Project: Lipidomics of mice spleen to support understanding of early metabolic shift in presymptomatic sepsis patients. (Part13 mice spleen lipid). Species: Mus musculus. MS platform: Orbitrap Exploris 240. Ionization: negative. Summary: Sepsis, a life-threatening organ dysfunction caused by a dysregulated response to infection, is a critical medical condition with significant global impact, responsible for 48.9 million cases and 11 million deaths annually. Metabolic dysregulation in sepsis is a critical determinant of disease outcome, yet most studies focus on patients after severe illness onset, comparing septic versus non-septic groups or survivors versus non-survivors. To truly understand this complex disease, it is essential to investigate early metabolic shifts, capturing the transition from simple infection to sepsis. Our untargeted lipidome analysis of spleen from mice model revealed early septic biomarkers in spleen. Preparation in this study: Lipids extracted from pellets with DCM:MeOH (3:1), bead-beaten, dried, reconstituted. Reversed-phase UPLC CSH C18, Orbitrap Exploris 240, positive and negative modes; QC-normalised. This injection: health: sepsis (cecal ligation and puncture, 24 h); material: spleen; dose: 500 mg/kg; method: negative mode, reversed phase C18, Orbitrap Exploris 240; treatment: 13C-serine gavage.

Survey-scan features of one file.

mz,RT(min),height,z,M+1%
1007.148,6.88,1.6e6,1,86
750.529,6.90,2.3e6,1,43
876.575,7.03,1.5e6,1,55
834.528,7.05,6.8e6,1,59
898.087,7.15,3.0e6,1,60
906.118,7.16,2.6e6,1,71
896.089,7.16,2.6e6,1,76
776.544,7.17,4.5e6,1,46
887.193,7.18,6.0e6,1,71
885.549,7.27,2.5e7,1,53
762.507,7.32,6.5e6,1,50
826.560,7.34,3.0e7,1,49
894.547,7.35,1.9e6,1,53
746.512,7.41,1.5e6,-,-
747.517,7.49,1.6e6,1,47
922.077,7.50,2.5e6,1,85
947.181,7.51,8.1e6,-,-
932.105,7.51,6.1e6,1,82
903.152,7.51,4.1e6,1,77
896.186,7.51,4.0e6,1,79
950.180,7.51,3.2e6,-,-
869.165,7.53,8.6e6,1,79
948.182,7.54,6.8e6,1,86
202.079,7.54,3.2e6,1,12
951.179,7.54,1.6e6,1,47
893.156,7.54,1.5e6,1,73
743.139,7.55,1.2e8,1,70
833.189,7.55,1.1e7,1,78
852.575,7.55,8.0e6,1,57
810.528,7.55,7.6e6,1,58
788.523,7.55,6.0e6,1,60
789.144,7.55,6.0e6,1,71
727.108,7.55,3.3e6,1,72
815.178,7.55,2.9e6,-,-
816.178,7.55,2.5e6,-,-
817.155,7.57,5.4e6,1,79
744.563,7.57,1.6e6,1,49
804.197,7.59,4.4e6,1,77
803.196,7.60,5.3e6,-,-
802.560,7.63,2.8e7,1,48
870.547,7.64,2.0e6,1,52
593.122,7.64,1.6e6,1,53
667.141,7.65,4.6e7,1,65
595.101,7.65,1.2e7,1,55
713.146,7.65,2.9e6,1,71
836.543,7.66,1.8e6,1,56
902.113,7.67,7.2e6,1,79
873.157,7.67,5.5e6,1,69
793.168,7.67,3.4e6,1,67
871.183,7.67,2.4e6,1,68
892.084,7.69,4.6e6,1,76
843.167,7.82,2.2e6,1,69
786.528,7.84,2.7e6,1,54
743.139,7.86,5.9e6,1,76
893.155,7.87,2.1e6,1,84
833.189,7.87,2.0e6,1,75
828.575,7.88,6.6e6,1,52
879.193,7.88,1.6e6,1,87
738.508,7.89,1.1e7,1,50
1032.091,7.98,4.0e6,1,75
1040.122,7.98,3.9e6,1,93
1030.093,7.98,3.0e6,1,98
1051.152,7.99,2.0e6,1,90
1021.196,8.00,9.7e6,1,91
1019.221,8.02,1.6e6,1,101
951.234,8.04,1.1e8,1,88
313.078,8.04,4.1e7,1,24
239.060,8.04,2.8e7,-,-
297.047,8.04,4.5e6,-,-
240.059,8.04,3.5e6,1,12
202.079,8.04,3.3e6,-,-
241.056,8.04,2.8e6,-,-
977.230,8.04,2.4e6,1,82
946.202,8.04,2.0e6,1,49
225.025,8.04,1.7e6,-,-
223.028,8.06,1.5e7,-,-
943.204,8.07,8.5e6,1,65
941.205,8.07,7.6e6,1,94
387.097,8.07,5.2e6,1,35
968.223,8.07,3.4e6,1,94
224.027,8.07,2.0e6,-,-
461.116,8.08,3.4e6,1,38
1050.151,8.12,2.6e6,-,-
764.523,8.13,9.8e6,1,50
835.188,8.14,7.8e6,1,54
743.139,8.16,1.1e8,1,71
815.178,8.16,3.0e6,1,80
833.189,8.17,1.2e7,1,80
789.144,8.17,8.8e6,1,71
797.603,8.17,6.7e6,1,46
869.165,8.19,8.5e6,1,83
896.185,8.19,3.4e6,1,78
837.186,8.19,2.1e6,1,44
903.152,8.20,4.6e6,1,79
947.181,8.21,9.7e6,1,77
932.105,8.21,5.8e6,1,74
922.077,8.21,4.2e6,1,89
714.508,8.21,3.2e6,1,47
567.088,8.26,3.3e6,1,53
521.082,8.26,1.9e6,1,51
810.565,8.26,1.6e6,1,46
667.141,8.29,5.0e6,1,67
746.512,8.30,1.5e7,1,46
893.156,8.36,1.6e6,1,82
740.523,8.48,2.0e6,1,47
772.528,8.55,3.5e6,1,54
812.581,8.68,2.3e6,1,48
838.596,8.86,3.8e6,1,54
1085.128,8.96,3.5e6,-,-
722.512,8.98,2.4e7,1,46
1086.129,8.98,3.8e6,1,94
854.591,8.99,1.9e6,1,54
790.500,8.99,1.8e6,1,50
775.596,9.04,1.5e6,1,49
878.591,9.06,2.6e6,1,52
817.157,9.08,9.4e6,1,76
727.107,9.08,4.2e6,1,67
907.207,9.08,2.4e6,1,83
1027.160,9.08,1.8e6,1,61
1026.161,9.09,1.7e6,-,-
1025.158,9.10,1.6e6,-,-
778.560,9.17,3.7e7,1,46
206.973,9.17,5.2e6,1,4
846.547,9.17,2.4e6,1,48
748.528,9.18,6.8e6,1,49
838.559,9.22,1.8e6,1,53
805.579,9.44,1.1e7,-,-
872.562,9.44,1.8e6,1,50
1086.129,9.45,1.5e6,1,90
804.575,9.47,2.1e7,-,-
806.582,9.47,3.0e6,-,-
817.157,9.52,8.5e6,1,74
961.212,9.52,4.5e6,1,82
727.107,9.52,3.4e6,1,70
907.207,9.53,2.8e6,1,86
980.133,9.53,2.0e6,1,80
972.106,9.54,2.1e6,1,66
970.108,9.54,1.7e6,1,89
1021.200,9.57,2.3e6,1,90
943.184,9.57,1.5e6,1,85
788.544,9.68,1.9e6,1,45
766.539,9.68,1.5e6,1,52
572.481,9.69,1.7e6,1,40
582.510,9.70,5.1e6,1,43
650.497,9.71,2.0e6,1,42
854.591,9.76,1.2e7,1,53
790.539,9.76,9.5e6,1,54
1085.128,9.76,1.5e6,1,99
831.594,9.80,1.8e6,-,-
803.105,9.83,5.9e6,1,76
830.591,9.83,3.5e6,-,-
965.195,10.15,4.6e6,1,92
893.155,10.15,2.8e6,1,91
875.145,10.16,1.8e6,1,84
830.591,10.18,7.3e6,1,53
716.523,10.22,1.6e6,-,-
1025.161,10.30,4.2e6,1,95
1125.171,10.45,2.3e6,-,-
907.207,10.46,2.0e6,1,86
817.157,10.47,2.7e6,1,83
743.139,10.48,1.2e7,1,73
1099.214,10.48,2.6e6,-,-
1043.243,10.49,3.7e6,-,-
202.079,10.49,2.8e6,1,12
1124.170,10.49,2.3e6,-,-
834.526,10.49,2.2e6,-,-
1015.224,10.50,6.7e6,1,93
1051.249,10.50,1.9e6,1,98
241.056,10.51,1.8e6,-,-
1025.253,10.52,8.9e7,1,96
766.539,10.52,3.0e7,1,47
313.078,10.52,2.0e7,1,21
239.060,10.52,1.8e7,-,-
223.028,10.52,1.3e7,-,-
1017.222,10.52,8.0e6,1,72
387.097,10.52,6.2e6,1,32
1098.215,10.52,4.5e6,-,-
1042.242,10.52,4.0e6,-,-
1044.241,10.52,3.2e6,1,61
297.047,10.52,2.4e6,1,24
240.059,10.52,2.1e6,1,10
1093.240,10.52,2.1e6,1,101
224.027,10.52,1.9e6,1,9
896.496,10.52,1.5e6,1,54
1095.216,10.56,8.5e6,-,-
1096.217,10.60,8.0e6,1,98
1114.140,10.61,4.1e6,1,98
1126.169,10.61,2.1e6,-,-
1116.139,10.62,5.1e6,1,69
1106.110,10.62,4.9e6,1,74
1104.111,10.62,3.3e6,1,94
792.553,10.64,2.1e6,1,52
742.539,10.96,3.9e6,1,47
750.544,11.04,4.0e6,1,48
206.973,11.06,2.9e6,1,4
774.544,11.07,3.1e6,1,49
790.596,11.14,2.6e6,1,49
1025.161,11.18,1.8e6,1,98
986.048,11.42,1.6e6,1,75
988.046,11.44,2.0e6,1,69
743.139,11.44,1.9e6,1,70
750.544,11.96,7.2e6,1,49
1011.200,12.10,2.3e6,1,95
806.591,12.17,1.8e6,1,49
1046.124,12.54,2.9e6,1,72
1044.126,12.54,2.1e6,1,86
855.659,12.55,2.0e6,1,55
1054.155,12.55,1.7e6,1,84
1035.230,12.56,3.3e6,1,84
832.607,12.56,1.6e6,1,52
1048.123,12.59,1.6e6,1,59
1011.200,12.79,4.4e6,1,91
1079.187,12.79,2.4e6,1,95
1003.170,12.79,2.2e6,1,63
1092.058,12.81,1.6e6,-,-
1001.171,12.82,1.7e6,1,92
794.570,12.83,2.8e6,1,54
1102.087,13.05,2.8e6,1,76
1100.088,13.05,2.5e6,1,93
1092.058,13.05,1.9e6,1,79
1028.190,13.06,2.2e6,1,92
1079.188,13.06,2.1e6,1,95
965.195,13.07,8.7e6,1,93
875.145,13.07,2.9e6,-,-
1081.174,13.07,2.8e6,1,82
876.145,13.07,2.7e6,1,83
1003.170,13.07,2.0e6,1,77
1001.171,13.07,1.8e6,1,86
593.122,13.14,2.5e6,1,55
1179.125,13.17,1.8e6,-,-
1180.123,13.18,3.3e6,1,82
1099.271,13.19,1.8e8,1,105
239.060,13.19,5.7e7,-,-
223.028,13.19,4.8e7,-,-
313.078,13.19,2.2e7,1,23
1091.241,13.19,1.5e7,1,71
1089.242,13.19,1.2e7,1,102
202.079,13.19,1.1e7,1,11
387.097,13.19,8.4e6,1,28
224.027,13.19,6.1e6,1,10
241.056,13.19,5.8e6,-,-
225.025,13.19,4.6e6,-,-
1116.266,13.19,4.1e6,1,106
297.047,13.19,3.6e6,1,16
1168.258,13.19,3.5e6,-,-
203.087,13.19,3.5e6,-,-
1167.258,13.19,2.8e6,-,-
1125.269,13.19,1.9e6,1,82
1071.167,13.20,9.7e6,-,-
240.059,13.20,7.5e6,1,8
1115.210,13.20,6.9e6,1,78
1169.237,13.20,6.0e6,1,86
875.144,13.21,2.2e7,1,82
1072.167,13.21,1.1e7,1,88
1029.156,13.21,7.5e6,1,47
803.105,13.21,4.4e6,1,62
894.156,13.21,3.8e6,1,80
893.155,13.21,3.6e6,-,-
965.194,13.22,5.7e7,1,91
744.554,13.22,6.0e6,1,55
1183.124,13.22,1.5e6,-,-
1178.126,13.23,1.5e6,-,-
1190.157,13.24,2.4e6,1,73
1188.158,13.24,1.9e6,1,100
1011.200,13.26,6.4e6,1,95
1087.128,13.26,2.4e6,1,66
1085.127,13.26,2.1e6,1,101
1161.218,13.29,1.5e6,1,93
1003.170,13.31,3.0e6,1,65
1001.171,13.31,2.5e6,1,85
852.656,13.32,1.9e6,1,60
1025.162,13.41,4.5e7,1,98
1088.156,13.41,2.0e6,1,100
778.575,13.42,5.7e6,1,51
1139.154,13.42,3.7e6,1,111
1063.137,13.42,2.6e6,1,66
1061.138,13.42,2.2e6,1,94
935.112,13.42,1.8e6,1,91
951.233,13.44,8.2e6,1,94
1011.200,13.46,1.5e7,1,97
1003.170,13.49,7.3e6,1,73
1079.187,13.49,6.7e6,1,103
1001.171,13.49,6.3e6,1,91
1028.176,13.49,3.9e6,1,85
1102.087,13.49,3.7e6,1,63
1100.089,13.49,3.3e6,1,85
1092.058,13.49,2.4e6,1,75
1090.059,13.49,1.7e6,1,91
968.193,13.50,3.0e7,1,55
875.145,13.50,2.1e7,1,84
878.143,13.50,8.2e6,-,-
895.154,13.50,1.9e6,-,-
951.234,13.55,5.4e7,1,88
1019.221,13.55,6.5e6,1,96
941.205,13.55,6.2e6,1,78
815.178,13.55,4.7e6,1,79
905.228,13.55,4.2e6,1,88
743.139,13.55,2.4e6,1,65
593.122,13.55,2.4e6,1,55
728.559,13.57,1.6e6,1,48
965.195,13.58,6.8e7,1,93
875.144,13.58,2.6e7,1,81
893.155,13.58,3.4e6,1,77
803.105,13.59,5.0e6,1,72
1011.200,13.60,1.9e7,1,93
857.675,13.61,2.8e7,1,54
778.575,13.61,2.8e6,1,49
1173.290,13.62,1.8e8,1,108
239.060,13.62,5.7e7,-,-
223.028,13.62,5.6e7,-,-
313.078,13.62,2.9e7,1,22
1165.261,13.62,1.0e7,1,85
202.079,13.62,9.0e6,1,14
1163.264,13.62,7.3e6,1,114
224.027,13.62,7.1e6,1,9
240.058,13.62,7.1e6,1,15
297.047,13.62,6.3e6,1,24
1243.263,13.62,5.8e6,1,94
225.025,13.62,4.9e6,-,-
241.056,13.62,4.8e6,-,-
1241.277,13.62,4.5e6,1,105
387.097,13.62,4.2e6,1,31
1190.282,13.62,4.0e6,1,118
1087.128,13.62,3.6e6,1,67
203.087,13.62,2.7e6,-,-
1200.287,13.62,2.2e6,1,81
1199.286,13.62,1.6e6,-,-
1175.183,13.63,5.7e6,1,115
1085.127,13.63,3.2e6,1,102
925.662,13.63,3.0e6,1,54
815.178,13.64,1.3e7,1,70
743.139,13.64,8.7e6,-,-
744.139,13.64,6.7e6,1,68
831.659,13.64,5.9e6,1,53
593.122,13.64,2.1e6,-,-
905.228,13.64,2.0e6,1,86
1115.211,13.65,2.1e7,1,107
1025.161,13.65,1.3e7,1,97
1097.201,13.65,1.5e6,1,110
1229.204,13.66,2.9e6,1,102
1264.177,13.66,2.0e6,-,-
1153.187,13.66,1.8e6,1,89
1161.224,13.66,1.6e6,1,99
1019.221,13.77,4.3e6,1,86
941.204,13.77,4.1e6,1,83
968.225,13.77,2.5e6,1,93
815.178,13.78,1.8e7,1,79
593.122,13.78,1.1e7,1,54
905.228,13.78,1.1e7,1,87
943.203,13.78,4.5e6,1,65
639.127,13.78,4.1e6,1,54
743.139,13.78,3.8e6,1,72
1217.134,13.78,3.0e6,1,118
1220.133,13.78,2.5e6,1,60
1152.188,13.78,1.6e6,-,-
854.672,13.85,1.2e7,1,65
965.195,13.85,1.2e7,1,94
1056.245,13.85,5.2e6,1,96
875.145,13.85,3.2e6,-,-
1235.144,13.85,3.2e6,1,118
876.145,13.85,3.0e6,1,88
844.643,13.85,2.7e6,1,60
922.659,13.85,2.6e6,1,51
1169.237,13.85,2.2e6,1,112
1059.242,13.85,1.8e6,-,-
828.656,13.87,3.3e6,1,65
690.604,13.90,1.0e7,1,51
680.575,13.90,2.7e6,1,58
707.594,13.90,1.9e6,1,48
1329.167,13.91,1.8e6,-,-
1338.194,13.91,1.8e6,-,-
1247.309,13.94,1.1e8,1,114
223.028,13.94,3.3e7,-,-
313.078,13.94,2.3e7,1,22
239.060,13.94,2.2e7,-,-
743.139,13.94,2.0e7,1,74
965.195,13.94,1.8e7,1,85
1055.244,13.94,1.5e7,1,93
202.079,13.94,8.6e6,1,10
1237.280,13.94,6.8e6,1,122
297.047,13.94,5.6e6,1,19
224.027,13.94,4.4e6,1,12
875.144,13.94,4.2e6,1,83
1264.297,13.94,4.0e6,1,105
387.097,13.94,3.2e6,1,30
203.087,13.94,2.4e6,-,-
1315.294,13.94,2.3e6,1,115
951.233,13.94,1.5e6,1,95
1026.162,13.95,1.4e7,1,86
1025.161,13.95,1.3e7,-,-
567.088,13.95,5.7e6,1,54
225.025,13.95,3.4e6,-,-
1317.281,13.95,3.2e6,1,107
240.059,13.95,2.9e6,-,-
1097.201,13.95,2.7e6,1,88
241.056,13.95,2.7e6,-,-
521.082,13.95,2.2e6,1,34
1330.164,13.95,1.6e6,1,57
1115.211,13.96,2.7e7,1,109
845.676,13.96,1.6e6,1,65
